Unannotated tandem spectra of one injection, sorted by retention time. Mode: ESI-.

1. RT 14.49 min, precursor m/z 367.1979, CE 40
84.4043 (52), 109.0669 (51), 176.5322 (50), 183.1968 (63), 302.2846 (100)

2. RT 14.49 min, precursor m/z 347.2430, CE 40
59.0138 (53), 89.1740 (27), 221.4915 (27), 301.8624 (27), 302.3008 (100)

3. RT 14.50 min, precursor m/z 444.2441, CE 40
68.0866 (5), 116.9275 (6), 290.9038 (5), 302.3017 (16), 444.2437 (100)

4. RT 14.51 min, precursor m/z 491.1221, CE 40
79.9437 (19), 142.9260 (25), 277.9189 (32), 300.9483 (21), 491.1221 (100)

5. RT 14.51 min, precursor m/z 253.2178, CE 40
253.1527 (1), 253.2178 (100), 253.2673 (1), 253.3033 (1)

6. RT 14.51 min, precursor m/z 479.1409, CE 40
59.9293 (17), 69.0389 (18), 78.9595 (18), 116.9289 (78), 142.9253 (23), 234.9884 (37), 334.2391 (18), 357.8895 (18), 391.4089 (18), 435.1343 (35), 479.1399 (100)

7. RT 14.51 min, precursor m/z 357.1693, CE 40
54.1404 (45), 59.1586 (49), 63.5500 (47), 88.4425 (53), 109.6686 (51), 190.0306 (49), 302.3037 (100)

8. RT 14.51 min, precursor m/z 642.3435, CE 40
58.9847 (48), 78.9593 (100), 302.2762 (71), 302.3089 (86), 452.0209 (52), 547.5007 (66)

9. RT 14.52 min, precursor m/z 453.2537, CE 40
59.0140 (100), 78.9595 (14), 80.9714 (9), 88.9240 (7), 149.0097 (7), 302.3027 (17), 328.2951 (7), 393.2312 (17), 439.1789 (9)

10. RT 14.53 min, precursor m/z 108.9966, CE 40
60.9754 (7), 76.9703 (100), 90.9859 (5), 94.9809 (25), 108.9965 (29)

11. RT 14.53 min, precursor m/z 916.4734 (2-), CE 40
152.9959 (8), 233.5849 (7), 290.0881 (16), 302.2950 (16), 368.1720 (8), 503.5025 (7), 916.4760 (100), 1032.0190 (8), 1542.8268 (13), 1543.8184 (8)

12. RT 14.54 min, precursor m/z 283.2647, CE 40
237.2228 (1), 283.2649 (100)

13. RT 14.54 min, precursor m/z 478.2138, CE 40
62.9938 (10), 78.9594 (13), 129.9041 (11), 233.9917 (29), 253.2185 (16), 279.0985 (11), 302.3076 (30), 371.1602 (11), 478.2171 (100)

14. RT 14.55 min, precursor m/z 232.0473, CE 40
59.0141 (12), 142.9257 (24), 143.9254 (24), 172.1268 (10), 184.0736 (10), 232.0475 (100)

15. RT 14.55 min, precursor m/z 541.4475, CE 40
122.9004 (40), 253.2184 (100), 304.3379 (41), 312.7745 (44)

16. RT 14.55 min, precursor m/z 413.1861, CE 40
154.9478 (23), 168.9635 (100), 186.9743 (7), 381.1600 (5), 413.1869 (12)

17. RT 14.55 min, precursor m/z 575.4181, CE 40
253.2180 (100)

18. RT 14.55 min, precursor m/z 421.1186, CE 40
59.9312 (2), 99.9261 (9), 115.9202 (2), 177.9034 (5), 183.0125 (9), 233.9124 (15), 234.9196 (11), 235.8915 (4), 236.8633 (12), 236.8981 (5), 237.8698 (19), 238.8772 (3), 239.8856 (2), 246.9212 (2), 251.9223 (25), 253.8686 (3), 260.9381 (2), 261.9435 (10), 275.9598 (3), 289.9731 (3), 302.2950 (4), 305.1619 (2), 318.0056 (2), 332.0185 (2), 339.2013 (30), 403.1057 (3), 406.0944 (8), 421.1184 (100)

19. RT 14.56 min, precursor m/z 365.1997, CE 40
120.9774 (100), 138.9878 (24), 197.9060 (5), 213.2031 (5), 217.7529 (6), 272.2529 (5), 302.2858 (16), 332.0082 (6), 365.1991 (24)

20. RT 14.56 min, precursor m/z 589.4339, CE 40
73.0750 (12), 78.9595 (12), 88.9532 (12), 90.9869 (13), 152.9967 (18), 157.1070 (12), 253.2179 (100), 258.2751 (15), 302.3037 (25), 570.1782 (13)

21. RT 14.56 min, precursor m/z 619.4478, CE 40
59.0141 (62), 152.9974 (28), 162.8178 (38), 172.9575 (39), 297.2434 (100), 307.8005 (32)

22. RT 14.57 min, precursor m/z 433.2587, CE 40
78.9593 (71), 96.0623 (8), 152.9962 (100), 180.1324 (9), 201.8607 (11), 302.2909 (31), 306.9502 (9), 327.2375 (19), 417.9423 (9)

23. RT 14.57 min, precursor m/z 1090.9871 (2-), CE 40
183.3246 (13), 202.9950 (14), 237.3482 (12), 290.0899 (42), 291.0916 (17), 302.2976 (28), 339.2018 (19), 352.5338 (13), 470.7329 (14), 1090.9805 (100), 1890.8721 (17)

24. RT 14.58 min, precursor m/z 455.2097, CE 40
52.9624 (29), 59.0139 (100), 99.9263 (55), 172.9608 (37), 302.2991 (54), 328.3416 (34), 345.6662 (37), 391.1573 (63), 435.1933 (36), 437.1966 (38), 452.7221 (36)

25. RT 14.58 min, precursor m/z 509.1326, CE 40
59.0142 (10), 92.9633 (9), 116.9289 (100), 126.0761 (9), 183.0301 (8), 197.0535 (9)

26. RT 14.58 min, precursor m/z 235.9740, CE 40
59.0140 (100), 191.9844 (8), 235.9739 (4)

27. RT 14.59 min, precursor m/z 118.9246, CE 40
67.9830 (1), 99.9260 (2), 101.9243 (5), 102.9301 (1), 118.9246 (100)

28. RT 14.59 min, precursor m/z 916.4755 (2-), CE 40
129.9123 (9), 137.7770 (8), 154.0501 (11), 183.8776 (8), 280.4415 (9), 290.0894 (29), 302.2712 (22), 302.3128 (19), 330.0711 (8), 831.6075 (11), 916.4792 (100), 966.4432 (9), 1050.9325 (9), 1542.8519 (11)

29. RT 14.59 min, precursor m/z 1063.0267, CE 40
87.0090 (25), 138.9984 (10), 183.0125 (30), 290.0890 (26), 303.2404 (12), 339.2010 (100), 420.1241 (12), 916.9613 (18), 917.4738 (17)

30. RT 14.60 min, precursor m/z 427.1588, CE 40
73.9571 (7), 99.9261 (100), 100.9263 (49), 100.9333 (11), 115.9210 (100), 116.9208 (46), 116.9291 (38), 117.9287 (20), 168.9631 (21), 169.9628 (13), 182.9788 (40), 183.9793 (24), 295.0551 (6), 302.2887 (19), 396.1753 (16), 410.1506 (8), 424.1292 (9)

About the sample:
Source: Mus musculus
MS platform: Thermo Q Exactive HF hybrid Orbitrap
Material: anterior cingulate cortex
Genotype: wild type
Strain: FVB129 (wild-type control for FMR1)
Sample: treatment: WT
Data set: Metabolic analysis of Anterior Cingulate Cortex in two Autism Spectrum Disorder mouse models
